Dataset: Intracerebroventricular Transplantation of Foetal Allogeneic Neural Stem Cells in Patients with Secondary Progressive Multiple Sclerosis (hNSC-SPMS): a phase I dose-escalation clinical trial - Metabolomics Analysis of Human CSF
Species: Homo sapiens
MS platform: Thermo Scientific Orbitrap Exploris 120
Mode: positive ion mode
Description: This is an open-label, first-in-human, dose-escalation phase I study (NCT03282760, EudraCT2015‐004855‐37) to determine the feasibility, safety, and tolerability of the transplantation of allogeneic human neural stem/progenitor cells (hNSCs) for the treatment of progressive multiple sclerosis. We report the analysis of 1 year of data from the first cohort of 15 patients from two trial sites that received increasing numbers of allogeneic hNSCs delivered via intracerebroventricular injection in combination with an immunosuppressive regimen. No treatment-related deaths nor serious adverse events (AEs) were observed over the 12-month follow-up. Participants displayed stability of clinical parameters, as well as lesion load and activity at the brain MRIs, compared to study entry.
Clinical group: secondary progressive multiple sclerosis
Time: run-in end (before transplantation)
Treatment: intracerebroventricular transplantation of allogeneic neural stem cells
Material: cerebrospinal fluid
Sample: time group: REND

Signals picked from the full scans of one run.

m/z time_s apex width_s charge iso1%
132.0037 232 3.2e5 9 - -
340.2847 232 1.4e5 2 - -
115.9642 232 7.4e5 8 - -
173.0301 233 5.0e5 13 - -
521.1358 233 3.6e5 19 - -
170.0964 233 1.7e5 3 - -
554.1762 233 8.2e5 39 - -
520.1392 233 5.2e5 21 - -
764.2038 233 3.1e5 3 - -
225.0605 233 1.6e5 5 - -
300.0552 233 3.0e5 10 - -
131.0351 233 3.5e5 3 - -
98.0158 233 3.2e5 3 - -
174.9534 234 4.9e5 2 - -
111.0233 234 4.8e5 8 - -
318.8867 234 3.4e5 4 - -
835.8117 234 3.3e5 4 - -
882.5227 234 7.3e5 1 - -
794.3210 234 7.0e5 2 - -
112.5197 234 5.7e5 6 - -
722.0201 234 3.6e5 1 - -
690.9770 234 3.0e5 2 - -
890.5833 234 3.0e5 5 - -
882.3551 234 5.3e5 2 - -
836.0746 234 4.1e5 2 - -
797.0567 234 2.4e5 2 - -
480.1575 234 1.8e5 5 - -
934.1406 234 5.6e5 3 - -
836.1276 234 3.9e5 5 - -
891.6467 234 3.9e5 3 - -
795.4206 234 1.9e5 2 - -
794.2702 235 6.8e5 3 - -
794.0728 235 5.7e5 2 - -
835.9164 235 4.9e5 4 - -
955.1198 235 4.8e5 3 - -
794.1691 235 4.4e5 4 - -
934.3176 235 2.7e5 4 - -
756.4495 235 4.2e5 4 - -
934.6091 235 2.8e5 2 - -
83.0605 235 1.6e5 13 - -
794.2198 235 5.8e5 3 - -
722.1110 235 4.6e5 3 - -
934.1990 235 4.0e5 3 - -
150.0142 235 3.1e5 16 - -
794.4714 235 2.9e5 5 - -
836.1797 235 6.5e5 2 - -
836.0219 235 5.9e5 3 - -
794.1189 235 5.3e5 3 - -
934.2581 235 4.9e5 2 - -
838.8594 235 4.1e5 2 - -
934.0798 235 3.9e5 3 - -
203.0811 235 2.5e5 4 - -
756.5918 235 2.1e5 4 - -
882.5736 236 4.0e5 2 - -
835.9671 236 5.0e5 4 - -
934.3750 236 3.5e5 5 - -
953.9062 236 2.3e5 5 - -
934.4345 236 3.3e5 6 - -
890.8249 237 2.4e5 2 - -
113.0295 237 1.7e5 5 - -
151.0353 237 1.5e5 6 - -
882.3013 237 5.9e5 2 - -
794.3714 237 4.3e5 6 - -
756.2572 237 2.9e5 2 - -
203.0811 237 2.5e5 16 - -
882.6337 237 2.5e5 4 - -
129.9790 237 1.9e5 13 - -
119.5280 237 1.8e5 8 - -
155.9873 237 1.5e5 7 - -
785.6884 237 1.3e5 2 - -
147.9837 237 1.6e5 9 - -
199.0294 238 1.8e5 6 - -
77.0012 238 1.8e5 3 - -
702.2141 238 1.7e5 18 - -
891.5803 238 3.0e5 5 - -
98.0162 238 2.6e5 3 - -
836.0736 238 2.5e5 3 - -
184.4854 238 1.6e5 5 - -
611.1687 238 1.5e5 4 - -
890.6460 238 2.9e5 4 - -
296.5380 238 2.0e5 4 - -
486.1132 238 1.9e5 3 - -
143.9590 238 1.3e5 6 - -
116.0708 238 1.8e5 5 - -
835.1686 238 1.6e5 2 - -
333.5477 238 1.2e5 4 - -
173.9820 238 1.1e5 5 - -
955.4065 239 3.2e5 1 - -
835.7932 239 2.7e5 2 - -
107.5175 239 1.8e5 6 - -
721.3835 239 1.5e5 2 - -
160.9720 239 1.1e5 5 - -
119.0293 239 3.0e5 2 - -
955.1914 239 2.6e5 2 - -
193.9890 239 1.2e5 5 - -
103.9556 239 1.9e5 10 - -
247.9433 239 1.4e5 10 - -
95.5019 239 1.4e5 6 - -
72.9372 239 1.1e5 3 - -
133.9747 239 9.5e4 14 - -
288.8911 239 8.6e4 1 - -
113.5175 240 3.2e5 11 - -
125.5356 240 1.7e5 8 - -
96.9609 240 1.5e5 4 - -
111.5301 240 1.3e5 4 - -
234.6336 240 1.1e5 5 - -
123.0405 240 1.0e5 5 - -
115.9642 240 6.0e5 2 - -
224.9885 240 1.3e5 3 - -
246.8625 240 1.1e5 5 - -
98.0143 240 3.5e5 3 - -
890.4459 240 1.6e5 2 - -
890.5137 240 1.4e5 2 - -
114.5166 240 1.3e5 5 - -
153.9934 240 9.5e4 8 - -
121.9580 240 8.0e4 7 - -
201.9835 240 7.5e4 12 - -
131.0350 241 1.3e5 1 - -
69.4949 241 7.6e4 5 - -
105.0164 241 1.2e5 2 - -
741.1956 241 1.2e5 5 - -
631.1933 241 1.0e5 4 - -
161.9696 241 7.4e4 3 - -
835.9183 241 2.1e5 2 - -
95.0440 241 1.5e5 3 - -
891.7112 241 1.4e5 3 - -
181.9956 241 1.2e5 4 - -
94.5468 241 8.0e4 3 - -
153.9485 241 7.3e4 2 - -
277.8601 241 6.2e4 2 - -
184.9855 241 8.3e5 2 - -
156.9906 241 4.7e5 2 - -
119.0294 241 3.2e5 3 - -
98.0162 241 1.9e5 3 - -
338.3420 241 1.1e5 2 - -
522.1367 241 1.0e5 10 - -
538.1499 241 9.2e4 13 - -
89.0027 241 8.5e4 8 - -
101.0109 241 8.5e4 4 - -
103.0088 241 8.4e4 11 - -
344.2150 241 7.3e4 2 - -
196.9936 241 5.7e4 4 - -
90.5075 242 8.3e5 1 - -
340.2847 242 1.3e5 6 - -
288.8925 242 7.0e4 4 - -
165.9829 242 6.9e4 8 - -
150.9958 242 6.7e4 4 - -
195.0876 242 6.6e4 2 - -
487.1096 242 7.6e4 2 - -
102.5530 242 5.9e4 2 - -
300.5553 242 9.4e4 8 - -
119.5168 242 7.9e4 2 - -
267.2682 242 6.9e4 2 - -
254.2196 242 6.5e4 2 - -
186.0761 242 5.2e4 7 - -
115.9642 243 5.9e5 2 - -
67.9958 243 8.4e4 6 - -
160.0968 243 8.4e4 9 - -
69.9936 243 5.6e4 1 - -
101.0962 243 5.9e4 4 - -
200.9907 243 5.7e4 2 - -
145.0353 243 3.3e5 28 - -
83.0376 243 1.0e5 10 - -
256.2352 243 7.0e4 4 - -
119.0295 243 2.6e5 6 - -
102.0095 243 1.8e5 6 - -
77.0011 243 1.2e5 2 - -
259.8941 243 1.1e5 5 - -
343.2482 243 7.0e4 2 - -
119.5356 243 6.3e4 4 - -
90.5070 244 8.3e5 2 - -
156.9758 244 1.2e5 5 - -
119.5174 244 1.0e5 7 - -
184.9855 244 6.7e5 5 - -
112.5197 244 2.9e5 2 - -
703.2144 244 1.1e5 10 - -
221.0346 244 8.3e4 14 - -
158.1539 244 7.1e4 9 - -
356.0698 244 6.6e4 4 - -
122.0193 244 5.4e4 3 - -
242.9825 244 2.6e5 17 - -
108.5176 244 1.0e5 2 - -
404.8164 244 9.7e4 14 - -
537.1667 244 6.4e4 3 - -
166.9907 244 5.8e4 4 - -
90.5071 244 7.4e5 1 - -
131.0350 244 1.0e5 4 - -
557.1741 244 7.5e4 22 - -
120.5257 245 5.6e4 2 - -
90.5068 245 5.4e5 1 - -
98.0162 245 1.5e5 3 - -
113.0295 245 1.1e5 2 - -
125.5296 245 1.1e5 8 - -
224.9885 245 6.2e4 18 - -
78.9990 245 7.3e4 2 - -
172.9961 245 6.1e4 3 - -
113.0710 245 5.9e4 3 - -
161.9696 245 5.5e4 2 - -
93.0043 245 1.7e5 8 - -
168.4838 245 9.5e4 4 - -
